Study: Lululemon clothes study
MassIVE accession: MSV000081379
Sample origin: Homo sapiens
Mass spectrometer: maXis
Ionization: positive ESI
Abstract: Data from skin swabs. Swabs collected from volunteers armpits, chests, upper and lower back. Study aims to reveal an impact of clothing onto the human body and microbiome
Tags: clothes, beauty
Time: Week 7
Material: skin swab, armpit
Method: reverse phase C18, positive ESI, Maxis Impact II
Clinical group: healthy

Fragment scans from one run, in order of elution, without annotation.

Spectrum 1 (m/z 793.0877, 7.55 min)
peak	m/z (Th)	I
1	101.095	10
2	115.075	20
3	115.112	66
4	116.079	5
5	116.115	6
6	117.091	46
7	118.093	6
8	159.138	5
9	173.153	100
10	174.157	14
11	175.134	47
12	176.135	6
13	191.162	5
14	231.194	23
15	233.175	34
16	234.179	5
17	291.217	17
18	347.278	5
19	350.260	5
20	407.299	6
21	425.310	6
22	465.344	8

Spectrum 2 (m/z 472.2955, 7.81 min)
peak	m/z (Th)	I
1	99.084	23
2	117.093	23
3	121.102	25
4	161.010	24
5	173.151	49
6	174.072	29
7	189.003	34
8	191.017	42
9	199.140	26
10	209.008	27
11	211.026	28
12	217.145	39
13	218.152	23
14	247.046	31
15	249.057	41
16	249.180	28
17	304.113	30
18	305.087	48
19	307.103	41
20	365.149	33
21	455.378	34
22	472.302	100

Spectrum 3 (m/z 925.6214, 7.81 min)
peak	m/z (Th)	I
1	115.111	2
2	183.077	3
3	191.021	3
4	249.057	2
5	349.152	3
6	385.941	2
7	405.185	2
8	433.939	3
9	434.956	2
10	472.300	4
11	472.758	2
12	472.801	2
13	473.296	8
14	474.313	3
15	474.795	2
16	475.294	3
17	650.706	2
18	655.351	3
19	713.394	4
20	908.569	3
21	922.013	6
22	925.626	100

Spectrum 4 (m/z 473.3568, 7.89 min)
peak	m/z (Th)	I
1	97.104	5
2	99.085	6
3	115.075	7
4	115.112	50
5	116.118	6
6	117.092	100
7	135.103	8
8	157.124	7
9	160.148	5
10	173.154	37
11	174.154	6
12	175.134	64
13	176.139	13
14	231.158	7
15	231.200	8
16	233.177	29
17	289.242	5
18	291.217	8
19	292.220	10
20	349.261	7
21	367.266	8
22	465.351	6

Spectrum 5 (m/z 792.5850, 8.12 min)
peak	m/z (Th)	I
1	99.077	14
2	101.094	22
3	115.017	10
4	115.075	16
5	115.112	72
6	117.091	100
7	155.106	10
8	157.121	12
9	173.153	78
10	174.157	11
11	175.133	97
12	176.135	19
13	231.195	38
14	233.174	39
15	234.179	14
16	249.206	15
17	289.199	10
18	291.216	20
19	292.220	11
20	426.306	10
21	465.336	13
22	523.376	10

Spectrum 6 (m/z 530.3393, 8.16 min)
peak	m/z (Th)	I
1	115.110	21
2	117.090	21
3	117.115	22
4	161.013	20
5	173.151	43
6	175.131	28
7	189.006	31
8	192.999	22
9	203.170	33
10	231.185	19
11	247.047	37
12	249.057	21
13	264.063	22
14	320.112	21
15	360.135	19
16	363.126	19
17	365.148	37
18	423.218	25
19	438.842	24
20	481.220	21
21	528.835	23
22	530.335	100

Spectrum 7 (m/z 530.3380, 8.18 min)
peak	m/z (Th)	I
1	97.002	26
2	115.112	86
3	117.090	94
4	173.152	41
5	175.133	28
6	189.006	35
7	191.017	32
8	192.027	33
9	209.030	49
10	231.210	30
11	249.048	28
12	267.045	29
13	305.026	38
14	319.172	34
15	361.156	31
16	365.147	37
17	367.130	29
18	407.311	28
19	465.342	30
20	523.389	37
21	528.837	54
22	530.339	100

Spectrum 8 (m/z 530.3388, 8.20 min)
peak	m/z (Th)	I
1	77.059	21
2	115.112	62
3	117.091	58
4	132.981	18
5	173.153	36
6	175.133	21
7	191.027	30
8	210.037	18
9	232.111	22
10	233.172	51
11	234.175	30
12	251.058	30
13	251.161	25
14	291.093	19
15	307.108	21
16	375.233	24
17	407.299	18
18	481.221	19
19	483.237	24
20	521.860	19
21	528.824	19
22	530.344	100

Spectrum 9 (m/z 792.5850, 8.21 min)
peak	m/z (Th)	I
1	101.096	13
2	115.074	12
3	115.112	50
4	117.091	93
5	118.091	10
6	157.123	12
7	158.120	10
8	159.138	12
9	173.118	18
10	173.153	100
11	174.157	16
12	175.134	71
13	192.171	11
14	217.181	12
15	231.196	17
16	233.173	50
17	234.180	14
18	289.239	11
19	291.214	25
20	349.257	15
21	367.271	15
22	697.519	11

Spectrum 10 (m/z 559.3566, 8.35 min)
peak	m/z (Th)	I
1	101.095	46
2	115.112	100
3	116.084	39
4	117.092	66
5	118.096	42
6	133.048	41
7	135.105	43
8	145.055	41
9	173.157	82
10	175.135	67
11	191.021	47
12	210.015	41
13	231.164	45
14	233.174	64
15	247.047	50
16	251.056	41
17	262.070	64
18	291.209	41
19	305.087	80
20	307.100	51
21	407.308	66
22	424.200	41

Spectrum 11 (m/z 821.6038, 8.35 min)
peak	m/z (Th)	I
1	99.079	19
2	101.097	31
3	115.079	11
4	115.112	59
5	116.114	12
6	117.092	73
7	173.155	100
8	174.163	10
9	175.134	78
10	176.135	24
11	231.160	11
12	231.196	50
13	232.187	12
14	232.254	12
15	233.175	33
16	234.185	18
17	261.201	13
18	291.218	26
19	307.247	10
20	349.262	20
21	408.306	14
22	465.350	12

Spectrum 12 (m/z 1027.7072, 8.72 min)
peak	m/z (Th)	I
1	117.114	13
2	233.180	20
3	291.209	27
4	297.279	19
5	349.267	18
6	408.302	10
7	411.479	13
8	830.986	4
9	887.717	14
10	1022.734	11
11	1023.753	12
12	1024.754	11
13	1025.563	11
14	1025.726	100

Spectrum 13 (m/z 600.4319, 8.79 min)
peak	m/z (Th)	I
1	99.080	19
2	101.103	17
3	115.076	22
4	115.112	100
5	117.029	20
6	117.062	20
7	117.093	57
8	125.110	21
9	173.107	23
10	173.156	92
11	174.156	17
12	175.104	17
13	175.133	33
14	176.133	17
15	214.156	21
16	233.174	43
17	233.232	17
18	289.240	19
19	347.271	17
20	349.258	26
21	438.347	19
22	503.362	19

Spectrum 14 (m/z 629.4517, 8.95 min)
peak	m/z (Th)	I
1	81.033	16
2	101.096	17
3	115.073	28
4	115.111	100
5	116.081	18
6	117.074	21
7	117.091	82
8	118.092	17
9	135.100	17
10	162.942	16
11	173.154	72
12	175.132	81
13	214.156	16
14	231.194	42
15	233.177	49
16	241.188	21
17	289.233	24
18	291.217	32
19	407.292	18
20	425.314	17
21	429.293	17
22	540.443	17

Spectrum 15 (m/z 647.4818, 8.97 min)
peak	m/z (Th)	I
1	99.079	6
2	101.096	9
3	115.076	11
4	115.112	79
5	116.116	5
6	117.091	100
7	118.094	7
8	159.138	6
9	173.154	60
10	174.158	11
11	175.133	78
12	176.137	11
13	231.197	11
14	233.175	38
15	234.179	6
16	289.238	4
17	291.217	14
18	309.227	5
19	349.259	9
20	407.299	7
21	483.353	4
22	599.433	5

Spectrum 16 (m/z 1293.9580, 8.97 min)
peak	m/z (Th)	I
1	101.098	7
2	115.077	7
3	115.111	58
4	117.092	15
5	159.139	7
6	173.154	100
7	174.156	11
8	175.134	12
9	176.127	6
10	191.165	7
11	231.197	49
12	232.200	9
13	233.174	6
14	249.203	18
15	289.236	20
16	307.248	11
17	347.281	12
18	365.292	10
19	405.323	6
20	481.373	10
21	539.418	6
22	1293.963	25

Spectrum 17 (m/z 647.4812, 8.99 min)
peak	m/z (Th)	I
1	99.081	5
2	101.097	12
3	115.076	17
4	115.113	75
5	116.116	9
6	117.092	100
7	118.096	5
8	159.141	5
9	173.155	87
10	174.158	10
11	175.134	60
12	176.136	5
13	231.196	17
14	233.176	53
15	234.178	6
16	251.188	4
17	291.217	22
18	292.222	5
19	309.222	3
20	349.263	9
21	407.303	6
22	425.314	4

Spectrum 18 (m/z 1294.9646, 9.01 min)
peak	m/z (Th)	I
1	101.097	12
2	115.112	33
3	117.090	19
4	159.136	5
5	173.154	100
6	174.158	12
7	175.131	10
8	189.146	4
9	191.161	7
10	231.197	38
11	232.197	4
12	233.176	13
13	249.206	5
14	289.242	9
15	291.219	5
16	307.255	9
17	347.283	9
18	365.291	6
19	481.381	6
20	539.426	6
21	655.499	4
22	1294.968	15

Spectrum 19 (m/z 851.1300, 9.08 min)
peak	m/z (Th)	I
1	101.095	8
2	115.076	12
3	115.112	52
4	116.114	10
5	117.091	87
6	118.095	8
7	173.154	100
8	174.156	15
9	175.134	66
10	176.137	11
11	189.149	8
12	231.197	31
13	233.175	49
14	234.178	7
15	235.183	8
16	249.208	7
17	289.238	10
18	291.216	19
19	349.260	20
20	407.301	11
21	523.391	7
22	581.424	6

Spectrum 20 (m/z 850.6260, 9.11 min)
peak	m/z (Th)	I
1	101.095	17
2	115.077	14
3	115.112	85
4	117.091	51
5	135.103	8
6	157.125	6
7	159.135	6
8	173.125	7
9	173.154	100
10	174.158	12
11	175.134	55
12	176.134	6
13	191.160	9
14	231.195	36
15	232.199	7
16	233.175	41
17	234.179	6
18	289.237	7
19	291.218	17
20	349.260	27
21	407.301	12
22	465.340	11

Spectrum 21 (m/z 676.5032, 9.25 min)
peak	m/z (Th)	I
1	99.080	8
2	101.096	12
3	115.075	14
4	115.112	55
5	116.116	6
6	117.092	72
7	135.104	3
8	157.120	6
9	159.139	5
10	173.118	4
11	173.154	100
12	174.158	10
13	175.134	59
14	176.136	6
15	231.196	22
16	233.176	41
17	234.176	6
18	291.217	18
19	309.230	5
20	349.259	7
21	350.263	5
22	465.350	5

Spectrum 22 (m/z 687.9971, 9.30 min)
peak	m/z (Th)	I
1	81.033	15
2	97.098	14
3	100.084	15
4	101.096	21
5	115.112	65
6	117.091	65
7	173.118	18
8	173.155	100
9	174.158	18
10	175.134	39
11	191.164	14
12	231.190	29
13	233.175	61
14	234.180	14
15	235.204	15
16	269.728	14
17	291.227	20
18	301.225	15
19	307.244	17
20	389.289	16
21	485.349	14
22	657.503	22

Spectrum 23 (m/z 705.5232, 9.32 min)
peak	m/z (Th)	I
1	101.096	17
2	115.076	15
3	115.112	91
4	116.116	10
5	117.092	75
6	135.102	9
7	159.139	9
8	173.121	11
9	173.154	100
10	174.157	19
11	175.133	91
12	176.133	16
13	231.159	10
14	231.194	20
15	233.176	51
16	234.175	16
17	291.216	22
18	349.262	10
19	350.268	12
20	407.300	11
21	465.343	11
22	581.448	9

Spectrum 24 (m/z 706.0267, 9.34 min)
peak	m/z (Th)	I
1	99.082	5
2	101.096	8
3	115.077	8
4	115.112	72
5	116.114	11
6	117.091	81
7	118.094	9
8	135.102	7
9	157.122	6
10	159.138	5
11	173.121	5
12	173.154	100
13	174.157	13
14	175.133	69
15	231.196	15
16	233.175	36
17	289.235	5
18	291.216	24
19	292.221	6
20	349.260	14
21	407.303	8
22	465.344	6

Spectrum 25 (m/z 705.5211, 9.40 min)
peak	m/z (Th)	I
1	99.079	9
2	101.097	17
3	115.075	12
4	115.112	69
5	116.115	14
6	117.091	100
7	118.097	9
8	135.100	9
9	157.119	9
10	159.138	13
11	173.121	9
12	173.154	97
13	174.157	16
14	175.132	85
15	176.135	12
16	191.166	12
17	215.165	9
18	231.196	24
19	233.175	68
20	234.176	11
21	291.217	41
22	349.259	16

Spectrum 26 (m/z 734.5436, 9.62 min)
peak	m/z (Th)	I
1	99.081	9
2	101.096	23
3	115.077	23
4	115.112	52
5	117.091	86
6	159.137	10
7	173.132	11
8	173.154	100
9	174.158	16
10	175.134	55
11	177.133	7
12	191.160	10
13	231.196	12
14	232.196	14
15	233.175	54
16	234.177	9
17	291.216	15
18	292.219	7
19	349.256	11
20	350.262	7
21	407.306	17
22	523.388	12

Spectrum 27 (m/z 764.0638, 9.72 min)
peak	m/z (Th)	I
1	75.040	12
2	77.063	10
3	115.074	31
4	115.112	50
5	117.092	93
6	118.095	11
7	133.082	11
8	159.139	21
9	173.154	100
10	174.153	18
11	175.135	62
12	231.196	21
13	232.195	14
14	233.174	51
15	234.172	15
16	291.220	15
17	292.218	16
18	349.259	12
19	367.268	15
20	407.299	26
21	408.311	11
22	467.351	12

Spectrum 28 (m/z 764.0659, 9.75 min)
peak	m/z (Th)	I
1	99.080	14
2	101.096	12
3	115.112	58
4	116.113	14
5	116.130	8
6	117.092	100
7	159.138	9
8	173.153	58
9	175.132	41
10	204.154	9
11	231.162	16
12	231.196	17
13	232.199	8
14	233.177	20
15	234.177	11
16	270.716	10
17	291.215	23
18	332.331	10
19	367.267	14
20	407.306	8
21	425.317	9
22	581.461	9

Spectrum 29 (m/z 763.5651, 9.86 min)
peak	m/z (Th)	I
1	99.081	8
2	101.097	9
3	115.077	26
4	115.113	72
5	115.138	7
6	117.092	100
7	118.094	8
8	157.122	13
9	159.138	14
10	173.154	93
11	174.153	10
12	175.133	68
13	176.135	9
14	215.171	10
15	231.197	15
16	233.176	39
17	234.176	13
18	289.240	9
19	291.218	35
20	292.222	6
21	349.260	23
22	407.297	16

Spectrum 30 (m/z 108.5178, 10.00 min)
peak	m/z (Th)	I
1	74.938	37
2	86.028	71
3	87.004	75
4	88.004	47
5	88.021	68
6	89.962	92
7	96.012	61
8	98.013	100
9	98.959	31

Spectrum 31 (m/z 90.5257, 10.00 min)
peak	m/z (Th)	I
1	74.976	13
2	79.017	54
3	81.520	21
4	88.023	100
5	90.529	20
